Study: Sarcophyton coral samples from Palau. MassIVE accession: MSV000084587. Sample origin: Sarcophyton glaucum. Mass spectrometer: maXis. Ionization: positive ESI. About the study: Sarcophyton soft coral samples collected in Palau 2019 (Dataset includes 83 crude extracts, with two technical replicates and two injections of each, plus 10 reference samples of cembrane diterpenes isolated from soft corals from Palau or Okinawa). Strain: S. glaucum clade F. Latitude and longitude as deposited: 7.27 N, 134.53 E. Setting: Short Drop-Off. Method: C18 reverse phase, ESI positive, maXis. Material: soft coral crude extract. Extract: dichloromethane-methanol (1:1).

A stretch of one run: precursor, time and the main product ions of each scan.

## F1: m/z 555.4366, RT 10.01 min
**big peaks** 555.436
**mid-size peaks** 299.186,325.203,553.420
**small peaks** 165.067,245.135,297.171,300.189,301.203,326.208

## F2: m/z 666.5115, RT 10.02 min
**big peaks** 666.511
**mid-size peaks** 374.296,438.296,439.299,602.512,603.514
**small peaks** 251.183,375.299,440.297,604.520

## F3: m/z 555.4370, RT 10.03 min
**big peaks** 555.436
**mid-size peaks** 299.186,300.189,325.204,553.421
**small peaks** 165.069,245.135,301.200,326.205,553.464

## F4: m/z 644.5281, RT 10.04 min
**big peaks** 352.313
**mid-size peaks** 108.018,264.254,353.315,385.228,416.313,502.496,520.506,641.474,642.481

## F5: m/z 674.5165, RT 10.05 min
**big peaks** 674.516
**mid-size peaks** 358.300,422.301,423.303,610.517,611.520
**small peaks** 355.216,359.303,611.465,612.522

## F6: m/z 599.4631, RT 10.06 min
**big peaks** 599.463
**mid-size peaks** 341.200,343.215,345.231,597.448
**small peaks** 342.204,344.218,346.234,539.444,596.442

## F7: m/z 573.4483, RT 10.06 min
**big peaks** 571.467,573.447
**mid-size peaks** 280.251
**small peaks** 257.212,274.239,303.216,317.199,319.212,554.492,570.424

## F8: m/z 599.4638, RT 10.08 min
**big peaks** 599.463
**mid-size peaks** 341.200,343.215,345.231,597.448
**small peaks** 342.203,344.217,539.441,540.443,596.438

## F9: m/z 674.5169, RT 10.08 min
**big peaks** 674.516
**mid-size peaks** 352.311,353.313,358.300,422.301,610.517,611.460,611.520,671.485,672.488

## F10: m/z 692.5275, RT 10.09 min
**big peaks** 692.527
**mid-size peaks** 374.295,438.297,628.528,629.532
**small peaks** 375.301,439.300,630.537,689.496,690.509

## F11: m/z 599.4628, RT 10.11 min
**big peaks** 597.448,599.463
**mid-size peaks** 341.199,343.214,345.230
**small peaks** 342.202,344.216,539.441,540.446,596.437

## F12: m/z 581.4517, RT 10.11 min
**big peaks** 325.204,579.438,581.453
**mid-size peaks** 323.187,326.206,327.219,578.450
**small peaks** 133.074,145.075,324.191

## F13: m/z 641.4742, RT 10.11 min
**big peaks** 641.475
**mid-size peaks** 357.231,385.227,386.232,639.458
**small peaks** 341.237,358.235,383.211,581.454,638.448

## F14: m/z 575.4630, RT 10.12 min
**big peaks** 575.463
**mid-size peaks** 319.214,573.448
**small peaks** 119.056,133.075,317.197,320.217,323.186,513.425,572.473

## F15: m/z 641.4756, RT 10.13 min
**big peaks** 641.475
**mid-size peaks** 341.236,357.231,385.227,386.229,581.451,639.461
**small peaks** 325.202,358.235,383.212

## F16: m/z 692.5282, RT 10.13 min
**big peaks** 692.527
**mid-size peaks** 374.296,438.297,628.528,629.533,689.480,690.508
**small peaks** 434.265,439.298,626.516

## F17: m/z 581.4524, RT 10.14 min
**big peaks** 579.438,581.453
**mid-size peaks** 323.186,325.204,327.219,578.444
**small peaks** 267.198,324.192,326.207,328.221

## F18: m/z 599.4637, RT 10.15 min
**big peaks** 597.447,599.463
**mid-size peaks** 341.198,343.214,345.230,347.212,596.438
**small peaks** 147.091,315.185,539.441

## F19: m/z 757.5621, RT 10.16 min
**big peaks** 757.562
**mid-size peaks** 471.326
**small peaks** 137.034,184.053,411.284,469.310,470.311,472.328,754.569,755.565

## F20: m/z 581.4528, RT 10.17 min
**big peaks** 325.203,581.452
**mid-size peaks** 323.187,326.207,327.219,579.438
**small peaks** 147.092,307.192,578.441

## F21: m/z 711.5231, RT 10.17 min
**big peaks** 333.196
**mid-size peaks** 165.067,203.089,283.156,301.168,334.199
**small peaks** 163.053,177.070,273.172,708.525

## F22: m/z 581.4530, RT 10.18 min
**big peaks** 325.203
**mid-size peaks** 326.207,581.453
**small peaks** 307.192,323.189,327.217,579.436

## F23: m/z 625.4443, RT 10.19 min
**big peaks** 369.195
**mid-size peaks** 370.198,622.029,625.444
**small peaks** 371.205,623.032,623.465

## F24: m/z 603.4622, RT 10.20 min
**big peaks** 601.478
**mid-size peaks** 147.092,267.196,345.231,347.213,600.468,603.462
**small peaks** 133.074,161.109,211.130

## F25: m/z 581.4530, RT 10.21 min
**big peaks** 325.203
**mid-size peaks** 326.206,581.452
**small peaks** 307.191,327.212,579.436

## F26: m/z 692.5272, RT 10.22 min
**big peaks** 692.528
**mid-size peaks** 374.294,438.296,439.302,449.260,628.527,629.533,689.530,690.516
**small peaks** 434.265

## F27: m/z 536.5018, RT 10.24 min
**big peaks** 262.239
**mid-size peaks** 263.242,280.250
**small peaks** 250.238,256.248,281.254

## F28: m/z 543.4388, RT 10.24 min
**big peaks** 165.068
**mid-size peaks** 149.071,166.071,191.086,203.087,205.103,217.104,231.121,287.187,541.421

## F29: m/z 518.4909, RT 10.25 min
**big peaks** 262.238
**mid-size peaks** 263.242,280.250
**small peaks** 250.237,256.249,281.252

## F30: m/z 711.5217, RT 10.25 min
**big peaks** 333.196
**mid-size peaks** 163.053,165.068,203.087,273.172,283.156,301.168,334.199,708.527,709.530

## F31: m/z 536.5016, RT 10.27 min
**big peaks** 262.238
**mid-size peaks** 177.142,263.242,280.250
**small peaks** 119.058,121.073,135.090,245.212,250.237,281.253

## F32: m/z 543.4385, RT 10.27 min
**big peaks** 165.068
**mid-size peaks** 149.071,166.070,191.088,203.088,205.104,231.120,287.186,541.420,543.435

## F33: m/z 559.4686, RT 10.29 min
**big peaks** 559.468
**mid-size peaks** 303.218
**small peaks** 304.221,557.451

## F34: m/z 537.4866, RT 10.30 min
**big peaks** 177.142,262.239
**mid-size peaks** 107.055,109.071,121.073,123.088,135.090,153.103,175.126,245.211

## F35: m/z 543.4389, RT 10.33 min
**big peaks** 165.067,541.422
**mid-size peaks** 149.072,177.069,191.086,203.086,205.102,231.122,285.170,287.187

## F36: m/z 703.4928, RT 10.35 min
**big peaks** 703.493
**mid-size peaks** 447.246
**small peaks** 299.186,352.311,416.311,448.247,555.435,641.478,700.518,701.498

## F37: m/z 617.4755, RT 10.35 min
**big peaks** 617.475
**mid-size peaks** 361.226,557.453,614.484,615.466
**small peaks** 301.201,359.209,362.229,540.005,558.455

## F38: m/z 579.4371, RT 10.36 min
**big peaks** 579.437
**mid-size peaks** 323.187,325.203,327.218,577.424
**small peaks** 321.172,324.192,326.206,576.436,576.491

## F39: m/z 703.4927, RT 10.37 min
**big peaks** 703.493
**mid-size peaks** 447.246
**small peaks** 299.187,393.197,416.310,448.250,449.257,555.437,556.438,701.503

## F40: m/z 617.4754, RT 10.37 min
**big peaks** 617.475
**mid-size peaks** 361.226,557.452
**small peaks** 301.203,359.213,362.231,540.007,558.456,614.481,615.466

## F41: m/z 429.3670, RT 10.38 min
**big peaks** 165.068
**mid-size peaks** 149.072,163.089,166.070,175.053,177.069,191.087,205.103,219.120,429.366

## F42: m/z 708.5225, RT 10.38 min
**big peaks** 705.500,708.522
**mid-size peaks** 416.308,449.258,480.308,644.524,645.528,706.505,706.540
**small peaks** 481.309

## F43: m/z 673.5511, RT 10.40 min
**big peaks** 417.303,673.550
**mid-size peaks** 418.307
**small peaks** 137.042,179.057,419.309,670.504,671.500

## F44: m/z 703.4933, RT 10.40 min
**big peaks** 449.262,703.494
**mid-size peaks** 438.296,447.246,450.262,642.545
**small peaks** 374.294,448.250,641.479,701.516

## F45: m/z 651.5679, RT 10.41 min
**big peaks** 115.057,395.320
**mid-size peaks** 377.308,396.248,396.322,588.495
**small peaks** 116.061,159.093,359.297,378.311

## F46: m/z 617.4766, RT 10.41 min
**big peaks** 617.476
**mid-size peaks** 361.227,557.452,614.478,615.463
**small peaks** 297.173,301.203,362.231,540.004,558.455

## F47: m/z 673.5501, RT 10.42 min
**big peaks** 417.303,673.550
**mid-size peaks** 418.306
**small peaks** 137.042,179.057,671.487

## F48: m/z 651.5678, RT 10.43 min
**big peaks** 115.058,395.320
**mid-size peaks** 359.297,377.309,396.249,396.323,588.496,648.505,649.517
**small peaks** 378.312

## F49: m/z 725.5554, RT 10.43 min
**big peaks** 725.556
**mid-size peaks** 469.310
**small peaks** 337.262,352.312,416.314,470.314,471.315,593.509,723.542

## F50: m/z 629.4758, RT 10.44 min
**big peaks** 371.212,629.475
**mid-size peaks** 372.215,373.226,626.495,626.531,627.461
**small peaks** 265.168,310.264,567.466

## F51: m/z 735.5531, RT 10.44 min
**big peaks** 735.550
**mid-size peaks** 416.306,451.280,480.309,670.539,671.545
**small peaks** 417.315,481.311,612.538,733.534

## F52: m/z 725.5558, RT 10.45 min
**big peaks** 725.555
**mid-size peaks** 469.309
**small peaks** 337.263,470.313,471.316,593.509,594.512

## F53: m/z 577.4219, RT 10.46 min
**big peaks** 577.421
**mid-size peaks** 107.055,323.187,325.200,574.485,575.463
**small peaks** 175.126,262.237,319.188,324.192

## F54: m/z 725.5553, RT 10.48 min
**big peaks** 469.309,725.555
**mid-size peaks** 470.311
**small peaks** 135.090,337.262,452.261,471.315,593.512,594.518

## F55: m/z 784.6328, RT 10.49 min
**big peaks** 276.255
**mid-size peaks** 259.227,277.257,294.266,328.310,424.372,586.554,587.557,604.564,766.621

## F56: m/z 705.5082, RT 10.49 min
**big peaks** 449.261
**mid-size peaks** 450.266,703.492,705.506
**small peaks** 447.247,451.266,454.293,642.545,702.560,703.562

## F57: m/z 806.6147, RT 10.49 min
**big peaks** 806.615
**small peaks** 496.324,803.599

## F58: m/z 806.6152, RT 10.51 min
**big peaks** 806.615
**small peaks** 803.604,804.622

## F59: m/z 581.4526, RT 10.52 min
**big peaks** 323.187,579.437,581.453
**mid-size peaks** 324.190,325.202
**small peaks** 135.090,175.127,177.143,189.143,245.211

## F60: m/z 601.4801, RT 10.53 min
**big peaks** 601.480
**mid-size peaks** 345.231,541.458
**small peaks** 285.206,343.214,346.234,542.461,543.463,599.465

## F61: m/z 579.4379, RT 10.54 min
**big peaks** 323.188,579.436
**mid-size peaks** 324.191,325.201
**small peaks** 123.089,135.090,175.126,177.141,189.143,245.210

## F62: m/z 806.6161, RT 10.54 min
**big peaks** 806.616
**small peaks** 124.058,175.041,184.054,496.317,601.478,602.480,802.595,803.592,804.612

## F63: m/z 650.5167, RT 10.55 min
**big peaks** 650.516
**mid-size peaks** 358.299,422.300,586.516,587.519
**small peaks** 359.304,423.303,647.488,647.525,648.501

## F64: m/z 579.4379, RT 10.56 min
**big peaks** 323.187,579.437
**mid-size peaks** 324.191,325.202
**small peaks** 135.090,245.211

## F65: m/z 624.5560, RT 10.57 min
**big peaks** 622.029
**mid-size peaks** 540.002,623.033
**small peaks** 336.319,367.218,477.985,563.440,565.460,567.472,622.487

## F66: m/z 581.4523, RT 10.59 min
**big peaks** 325.203,579.437,581.452
**mid-size peaks** 323.187,326.206
**small peaks** 324.189,327.214

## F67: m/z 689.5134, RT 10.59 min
**big peaks** 433.266
**mid-size peaks** 434.268,627.497,628.508,686.534,687.519,689.517
**small peaks** 124.015,435.273,686.453

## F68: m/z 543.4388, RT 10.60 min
**big peaks** 165.068
**mid-size peaks** 177.069,203.087,205.103,287.188,543.435
**small peaks** 149.071,166.071,191.086,231.122

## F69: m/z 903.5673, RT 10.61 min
**big peaks** 625.265,903.567
**mid-size peaks** 537.248,538.254,565.243,566.250,607.253,626.269,885.559,886.559

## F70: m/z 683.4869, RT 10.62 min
**big peaks** 399.243,680.525,683.486
**mid-size peaks** 383.248,400.247,424.281,616.526,617.531,681.529
**small peaks** 360.280

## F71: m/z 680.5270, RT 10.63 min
**big peaks** 399.243,680.527
**mid-size peaks** 360.278,383.248,400.248,424.280,616.526,617.530,677.534
**small peaks** 425.282

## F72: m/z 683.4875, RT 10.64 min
**big peaks** 399.244,680.527,683.487
**mid-size peaks** 360.279,383.249,400.247,424.280,616.528,617.529,681.530

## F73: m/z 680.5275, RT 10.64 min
**big peaks** 399.244,680.528
**mid-size peaks** 360.279,383.248,424.280,425.282,616.528,617.531,677.534
**small peaks** 400.248

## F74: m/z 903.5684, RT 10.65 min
**big peaks** 625.265,903.569
**mid-size peaks** 537.249,538.255,539.257,565.244,607.254,626.268,885.560,886.559

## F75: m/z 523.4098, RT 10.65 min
**big peaks** 523.408
**mid-size peaks** 267.158
**small peaks** 109.071,135.089,147.091,195.082,268.168,319.177,520.258,521.252

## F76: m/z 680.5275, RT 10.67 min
**big peaks** 680.526
**mid-size peaks** 360.280,424.280,616.528,617.531,677.533
**small peaks** 399.243,425.283,613.535,678.534

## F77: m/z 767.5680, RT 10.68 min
**big peaks** 767.566
**mid-size peaks** 511.324,512.326
**small peaks** 123.011,184.052,416.315,696.543,709.516,764.573,765.579

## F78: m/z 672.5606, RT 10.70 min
**big peaks** 352.312
**mid-size peaks** 108.017,353.315,416.313,417.316
**small peaks** 90.004,334.301,398.301

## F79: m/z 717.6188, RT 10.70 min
**big peaks** 352.312,416.313
**mid-size peaks** 108.017,353.315,417.316
**small peaks** 90.004,334.301,354.318,398.301,418.315

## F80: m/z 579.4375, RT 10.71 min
**big peaks** 323.188
**mid-size peaks** 324.189,325.201,579.438
**small peaks** 133.074,326.204,327.218,565.457,577.424,577.478

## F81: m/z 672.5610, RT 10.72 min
**big peaks** 352.312
**mid-size peaks** 108.017,353.315,416.312,417.315
**small peaks** 90.004,334.301,354.317,398.302

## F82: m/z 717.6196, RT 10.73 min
**big peaks** 352.312,416.313
**mid-size peaks** 108.017,353.315,417.316
**small peaks** 90.004,334.301,398.302,418.314

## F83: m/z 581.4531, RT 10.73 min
**big peaks** 581.452
**mid-size peaks** 323.187,325.203,327.219,579.437
**small peaks** 266.272,324.191,326.208,328.222,578.591

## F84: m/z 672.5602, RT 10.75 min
**big peaks** 352.312
**mid-size peaks** 108.017,353.315,416.312
**small peaks** 90.004,334.301,398.301,417.317

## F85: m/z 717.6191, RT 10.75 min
**big peaks** 352.312,416.313
**mid-size peaks** 108.017,353.315,417.316
**small peaks** 90.004,334.301,354.319,398.302,418.315

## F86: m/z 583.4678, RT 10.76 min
**big peaks** 581.453,583.468
**mid-size peaks** 327.218
**small peaks** 266.269,308.281,325.203,326.209,326.295,328.223,580.443

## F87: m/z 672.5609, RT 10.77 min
**big peaks** 352.312
**mid-size peaks** 108.018,353.315,416.312
**small peaks** 334.299,354.318,398.301,417.315,422.300,669.516

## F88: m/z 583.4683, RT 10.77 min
**big peaks** 583.467
**mid-size peaks** 327.219,581.452
**small peaks** 266.270,267.271,308.283,325.204,326.296,328.221,580.440

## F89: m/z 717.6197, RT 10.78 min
**big peaks** 352.312,416.312
**mid-size peaks** 108.017,353.315,417.316
**small peaks** 334.300,349.188,398.301,418.313,715.543

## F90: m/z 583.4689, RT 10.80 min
**big peaks** 583.469
**mid-size peaks** 266.270,327.219,581.453
**small peaks** 267.273,308.284,325.204,326.294,328.222,564.533

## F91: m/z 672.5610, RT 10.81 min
**big peaks** 352.312
**mid-size peaks** 108.017,353.315,416.313
**small peaks** 334.302,398.302,417.316,604.527,606.542,669.538

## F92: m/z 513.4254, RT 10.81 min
**big peaks** 513.425
**small peaks** 123.016,161.113,256.246,257.249,265.094,283.253,356.379,511.257,511.414

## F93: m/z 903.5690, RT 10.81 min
**big peaks** 591.258
**mid-size peaks** 538.257,565.241,592.263,623.286,625.267,626.271,869.564,901.587,903.571

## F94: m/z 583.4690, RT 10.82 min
**big peaks** 327.219,583.469
**mid-size peaks** 266.269,328.222,566.548
**small peaks** 282.265,300.275,546.522,564.535,581.453

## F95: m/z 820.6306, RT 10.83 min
**big peaks** 820.631
**small peaks** 818.596

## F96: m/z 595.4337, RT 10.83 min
**big peaks** 595.433
**small peaks** 121.072,137.104,309.202,325.206,339.220,340.226,341.202,592.526,593.451

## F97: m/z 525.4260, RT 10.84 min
**big peaks** 525.425
**mid-size peaks** 269.212
**small peaks** 147.091,157.079,159.093,173.109,213.146,269.173,270.216,522.591

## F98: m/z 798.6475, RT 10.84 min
**big peaks** 184.053,276.256
**mid-size peaks** 259.228,277.258,342.331,438.388,600.568,601.572,618.579,796.573

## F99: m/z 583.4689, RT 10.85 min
**big peaks** 327.219,583.469
**mid-size peaks** 328.222
**small peaks** 264.255,266.269,282.267,300.278,308.284,566.551,581.453

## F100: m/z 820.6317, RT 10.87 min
**big peaks** 820.632
**small peaks** 128.115,224.184,525.426,752.551,759.531,760.535,817.592,818.603,818.696
